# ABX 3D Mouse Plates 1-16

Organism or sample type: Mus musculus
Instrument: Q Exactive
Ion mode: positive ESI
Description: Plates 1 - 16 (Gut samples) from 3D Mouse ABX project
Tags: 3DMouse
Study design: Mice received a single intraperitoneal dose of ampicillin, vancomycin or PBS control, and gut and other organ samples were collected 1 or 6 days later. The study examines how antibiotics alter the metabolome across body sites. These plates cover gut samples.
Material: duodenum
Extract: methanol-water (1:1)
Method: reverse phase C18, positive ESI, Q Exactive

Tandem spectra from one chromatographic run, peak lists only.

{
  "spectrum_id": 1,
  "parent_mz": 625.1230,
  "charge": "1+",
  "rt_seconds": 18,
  "MZ": [120.066, 155.019, 173.030, 185.030, 198.985, 245.051, 246.053, 283.006, 305.072, 343.028],
  "relInt": [10, 8, 6, 12, 13, 100, 10, 11, 30, 28]
}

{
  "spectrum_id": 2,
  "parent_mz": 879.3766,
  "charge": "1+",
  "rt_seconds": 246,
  "MZ": [72.081, 86.097, 145.028, 177.055, 178.058, 248.129, 291.066, 323.092, 411.191, 439.187],
  "relInt": [6, 5, 24, 100, 5, 5, 7, 28, 7, 20]
}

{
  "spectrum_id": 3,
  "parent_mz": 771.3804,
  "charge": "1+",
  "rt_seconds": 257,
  "MZ": [124.076, 180.102, 181.106, 303.170, 304.174, 305.186, 345.181, 356.135],
  "relInt": [6, 100, 5, 21, 3, 4, 2, 16]
}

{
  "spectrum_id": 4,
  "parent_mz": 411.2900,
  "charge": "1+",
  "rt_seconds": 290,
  "MZ": [93.070, 95.086, 109.102, 121.101, 135.117, 145.101, 147.117, 159.117, 161.133, 411.284],
  "relInt": [31, 31, 38, 29, 30, 41, 29, 59, 32, 100]
}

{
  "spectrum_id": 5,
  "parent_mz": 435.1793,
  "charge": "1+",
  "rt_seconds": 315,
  "MZ": [62.982, 81.070, 125.936, 125.984, 126.944, 229.798, 261.108, 261.146, 325.249, 435.179],
  "relInt": [36, 4, 29, 5, 19, 5, 17, 7, 5, 100]
}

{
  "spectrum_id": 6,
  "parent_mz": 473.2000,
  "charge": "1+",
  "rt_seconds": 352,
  "MZ": [154.942, 172.953, 210.969, 228.979, 319.195, 336.034, 337.205, 438.283, 455.187, 473.198],
  "relInt": [19, 38, 19, 22, 28, 6, 24, 6, 34, 100]
}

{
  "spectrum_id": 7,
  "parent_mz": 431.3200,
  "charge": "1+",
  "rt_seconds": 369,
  "MZ": [95.086, 97.065, 109.065, 151.076, 152.078, 172.953, 177.128, 377.284, 395.295, 413.307],
  "relInt": [5, 19, 3, 100, 4, 3, 10, 8, 13, 3]
}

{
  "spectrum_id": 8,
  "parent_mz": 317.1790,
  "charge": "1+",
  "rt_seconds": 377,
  "MZ": [56.965, 60.028, 80.940, 84.065, 256.003, 270.887, 317.176],
  "relInt": [18, 12, 12, 10, 17, 13, 100]
}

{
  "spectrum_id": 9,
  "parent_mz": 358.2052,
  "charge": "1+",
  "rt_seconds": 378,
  "MZ": [90.055, 147.076, 211.206, 240.232, 268.227, 317.179, 335.190, 336.194, 353.200, 358.207],
  "relInt": [8, 4, 4, 8, 5, 32, 100, 7, 18, 4]
}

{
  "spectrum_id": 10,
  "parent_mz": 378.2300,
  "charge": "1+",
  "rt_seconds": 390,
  "MZ": [241.111, 259.123, 319.194, 336.192, 337.205, 338.210, 354.204, 355.216],
  "relInt": [21, 6, 45, 5, 100, 5, 5, 62]
}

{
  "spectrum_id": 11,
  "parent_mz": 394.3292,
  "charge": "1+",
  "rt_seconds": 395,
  "MZ": [58.950, 72.062, 115.899, 123.044, 263.024, 272.745, 304.101, 311.188, 335.165, 394.330],
  "relInt": [1, 1, 1, 1, 1, 1, 1, 2, 1, 100]
}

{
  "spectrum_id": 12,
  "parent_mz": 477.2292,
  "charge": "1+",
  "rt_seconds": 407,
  "MZ": [136.931, 149.144, 154.942, 172.953, 174.841, 190.963, 210.968, 228.979, 341.236, 477.228],
  "relInt": [7, 5, 40, 99, 6, 25, 33, 52, 6, 100]
}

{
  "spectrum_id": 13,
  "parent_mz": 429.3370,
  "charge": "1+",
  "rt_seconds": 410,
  "MZ": [151.075, 175.112, 191.107, 205.123, 285.174, 286.178, 303.184, 304.189, 341.200, 387.206],
  "relInt": [21, 16, 47, 14, 100, 40, 99, 31, 18, 23]
}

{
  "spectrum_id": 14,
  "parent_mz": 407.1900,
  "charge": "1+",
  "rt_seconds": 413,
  "MZ": [90.948, 241.051, 281.100, 283.116, 329.120, 331.136, 332.148, 333.151, 334.154, 407.189],
  "relInt": [2, 4, 4, 3, 8, 14, 2, 100, 11, 5]
}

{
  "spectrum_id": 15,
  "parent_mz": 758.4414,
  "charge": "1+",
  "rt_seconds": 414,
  "MZ": [86.097, 184.074, 278.096, 331.136, 332.144, 333.152, 334.154, 335.258, 376.172],
  "relInt": [5, 21, 3, 3, 8, 100, 10, 5, 2]
}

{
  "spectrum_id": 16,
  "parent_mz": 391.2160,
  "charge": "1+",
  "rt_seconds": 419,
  "MZ": [57.070, 71.086, 103.056, 126.022, 149.024, 317.179, 332.666, 335.190, 362.261],
  "relInt": [3, 5, 4, 7, 22, 100, 4, 23, 4]
}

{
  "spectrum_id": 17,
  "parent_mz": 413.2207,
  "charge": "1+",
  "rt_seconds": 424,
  "MZ": [56.965, 149.012, 293.179, 311.189, 312.193, 329.200, 334.204, 367.216],
  "relInt": [2, 2, 29, 100, 6, 14, 4, 12]
}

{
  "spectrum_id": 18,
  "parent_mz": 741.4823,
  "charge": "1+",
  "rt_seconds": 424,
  "MZ": [86.097, 149.012, 293.178, 311.189, 312.193, 329.200, 334.205, 367.216, 368.220, 413.221],
  "relInt": [2, 2, 28, 100, 6, 13, 3, 28, 3, 15]
}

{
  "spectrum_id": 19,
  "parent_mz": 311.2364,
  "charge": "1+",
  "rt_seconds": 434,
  "MZ": [57.034, 67.055, 69.070, 81.070, 83.086, 95.086, 97.101, 121.101, 293.226, 311.235],
  "relInt": [33, 36, 74, 62, 66, 54, 47, 42, 45, 100]
}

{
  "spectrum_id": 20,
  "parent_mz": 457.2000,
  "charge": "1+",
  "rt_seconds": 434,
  "MZ": [165.000, 165.971, 169.026, 170.168, 184.989, 192.995, 198.037, 265.071, 299.751, 383.167],
  "relInt": [16, 12, 29, 8, 9, 9, 10, 8, 8, 100]
}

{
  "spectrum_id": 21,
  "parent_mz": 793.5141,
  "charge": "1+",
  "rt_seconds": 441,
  "MZ": [319.195, 320.200, 337.206, 338.210, 360.223, 393.232, 439.237],
  "relInt": [81, 5, 100, 6, 6, 44, 8]
}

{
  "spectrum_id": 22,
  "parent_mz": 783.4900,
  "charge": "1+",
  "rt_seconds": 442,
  "MZ": [86.097, 110.131, 184.074, 185.077, 319.195, 320.198, 337.205, 338.207, 393.232, 468.663],
  "relInt": [14, 3, 100, 3, 73, 3, 88, 4, 43, 3]
}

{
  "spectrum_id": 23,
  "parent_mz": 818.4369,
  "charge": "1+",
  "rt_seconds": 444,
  "MZ": [62.982, 88.998, 165.931, 323.194, 325.211, 326.215, 428.162, 818.436],
  "relInt": [12, 20, 2, 3, 100, 6, 11, 8]
}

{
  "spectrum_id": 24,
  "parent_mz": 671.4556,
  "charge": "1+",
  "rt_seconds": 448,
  "MZ": [118.002, 151.895, 240.033, 317.179, 318.181, 319.195, 335.189, 337.205, 393.233, 492.000],
  "relInt": [3, 3, 3, 100, 12, 35, 25, 28, 13, 3]
}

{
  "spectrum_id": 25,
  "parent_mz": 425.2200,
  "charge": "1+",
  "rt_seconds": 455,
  "MZ": [55.935, 72.937, 90.948, 129.971, 131.987, 146.974, 151.977, 310.159, 329.177, 347.188],
  "relInt": [38, 41, 47, 36, 35, 38, 64, 39, 100, 64]
}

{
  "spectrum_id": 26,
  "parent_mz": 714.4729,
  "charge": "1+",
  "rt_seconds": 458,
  "MZ": [59.050, 151.978, 221.169, 310.158, 313.273, 329.178, 347.188, 412.830, 518.466, 690.884],
  "relInt": [9, 9, 9, 28, 100, 38, 13, 10, 9, 10]
}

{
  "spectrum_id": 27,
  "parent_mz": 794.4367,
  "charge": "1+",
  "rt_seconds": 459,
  "MZ": [86.097, 88.998, 184.073, 301.212, 319.196, 325.211, 337.207, 393.233, 404.161, 794.433],
  "relInt": [10, 59, 13, 66, 37, 100, 13, 9, 31, 10]
}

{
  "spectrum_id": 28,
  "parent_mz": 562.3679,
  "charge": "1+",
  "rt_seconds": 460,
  "MZ": [55.935, 90.948, 151.977, 238.065, 251.074, 256.076, 269.084, 270.090, 306.127, 308.142],
  "relInt": [13, 20, 27, 26, 28, 24, 24, 13, 23, 100]
}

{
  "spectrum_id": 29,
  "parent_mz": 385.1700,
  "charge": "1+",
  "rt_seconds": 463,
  "MZ": [140.984, 143.000, 169.016, 174.990, 185.011, 189.006, 209.012, 211.026, 223.027, 385.168],
  "relInt": [23, 20, 26, 33, 22, 100, 21, 22, 21, 62]
}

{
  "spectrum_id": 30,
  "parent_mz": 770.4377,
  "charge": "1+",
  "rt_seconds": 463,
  "MZ": [88.118, 88.997, 232.855, 248.113, 301.211, 302.215, 404.161, 492.087, 703.018, 770.446],
  "relInt": [5, 34, 5, 6, 100, 8, 28, 6, 6, 18]
}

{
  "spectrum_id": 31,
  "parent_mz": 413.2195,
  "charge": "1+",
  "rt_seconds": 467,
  "MZ": [131.000, 157.016, 189.006, 195.068, 231.017, 245.032, 259.048, 273.064, 338.186, 356.196],
  "relInt": [34, 38, 42, 30, 62, 100, 97, 35, 51, 57]
}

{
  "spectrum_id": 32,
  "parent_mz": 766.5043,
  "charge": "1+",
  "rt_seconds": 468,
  "MZ": [238.066, 252.081, 256.075, 334.158, 335.165, 336.175, 337.182, 339.290, 355.193, 410.212],
  "relInt": [12, 11, 13, 13, 11, 100, 34, 44, 27, 26]
}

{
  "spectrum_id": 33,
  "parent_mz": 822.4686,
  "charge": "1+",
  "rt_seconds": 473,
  "MZ": [62.982, 88.998, 116.992, 327.227, 328.230, 430.176, 431.181, 448.186, 454.177, 822.472],
  "relInt": [7, 24, 3, 100, 7, 23, 4, 5, 5, 10]
}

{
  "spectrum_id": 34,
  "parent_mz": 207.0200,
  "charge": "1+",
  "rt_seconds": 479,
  "MZ": [115.964, 116.972, 133.975, 156.991, 165.991, 184.002],
  "relInt": [100, 5, 41, 6, 6, 11]
}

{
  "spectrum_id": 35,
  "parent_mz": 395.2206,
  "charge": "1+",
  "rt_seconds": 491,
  "MZ": [116.972, 116.985, 158.995, 173.011, 174.990, 177.006, 189.006, 313.166, 331.178, 349.189],
  "relInt": [45, 29, 29, 63, 89, 50, 88, 35, 100, 62]
}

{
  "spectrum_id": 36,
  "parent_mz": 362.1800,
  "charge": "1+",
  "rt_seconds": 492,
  "MZ": [96.882, 104.870, 146.980, 189.006, 197.049, 266.137, 292.764, 339.163, 340.165],
  "relInt": [4, 4, 4, 5, 5, 5, 5, 100, 8]
}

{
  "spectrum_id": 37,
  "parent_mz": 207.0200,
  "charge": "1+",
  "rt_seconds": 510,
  "MZ": [115.964, 116.972, 133.975, 156.991, 165.991, 184.002],
  "relInt": [100, 5, 38, 6, 6, 11]
}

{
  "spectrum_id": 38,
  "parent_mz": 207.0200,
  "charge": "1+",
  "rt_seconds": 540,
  "MZ": [113.964, 115.964, 116.972, 133.975, 156.991, 165.991, 184.002],
  "relInt": [3, 100, 6, 39, 7, 6, 12]
}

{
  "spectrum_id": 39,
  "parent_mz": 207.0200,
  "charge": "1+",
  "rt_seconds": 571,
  "MZ": [113.964, 115.964, 116.972, 133.975, 156.991, 165.114, 165.991, 184.002],
  "relInt": [2, 100, 6, 40, 7, 3, 7, 12]
}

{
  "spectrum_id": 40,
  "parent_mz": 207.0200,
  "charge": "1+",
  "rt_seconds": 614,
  "MZ": [115.964, 116.972, 133.975, 156.991, 165.114, 165.992, 166.098, 184.002],
  "relInt": [100, 7, 46, 9, 7, 9, 2, 11]
}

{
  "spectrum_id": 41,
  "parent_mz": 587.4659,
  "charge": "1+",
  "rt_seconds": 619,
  "MZ": [59.905, 86.887, 108.913, 166.008, 183.105, 446.878, 480.034, 587.464],
  "relInt": [3, 3, 3, 4, 3, 4, 5, 100]
}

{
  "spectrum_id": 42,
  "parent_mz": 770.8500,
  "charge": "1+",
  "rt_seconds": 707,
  "MZ": [90.977, 158.964, 226.952, 294.938, 362.927, 430.915],
  "relInt": [42, 50, 100, 4, 14, 5]
}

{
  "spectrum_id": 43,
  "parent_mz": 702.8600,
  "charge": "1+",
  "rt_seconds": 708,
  "MZ": [90.977, 158.964, 184.073, 226.952, 294.940, 362.926],
  "relInt": [45, 54, 15, 100, 3, 13]
}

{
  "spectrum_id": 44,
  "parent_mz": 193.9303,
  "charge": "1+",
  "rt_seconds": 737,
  "MZ": [58.066, 111.969, 113.964, 135.044, 141.970, 142.978, 170.915, 170.974, 188.925, 193.930],
  "relInt": [30, 9, 4, 100, 9, 11, 23, 19, 75, 47]
}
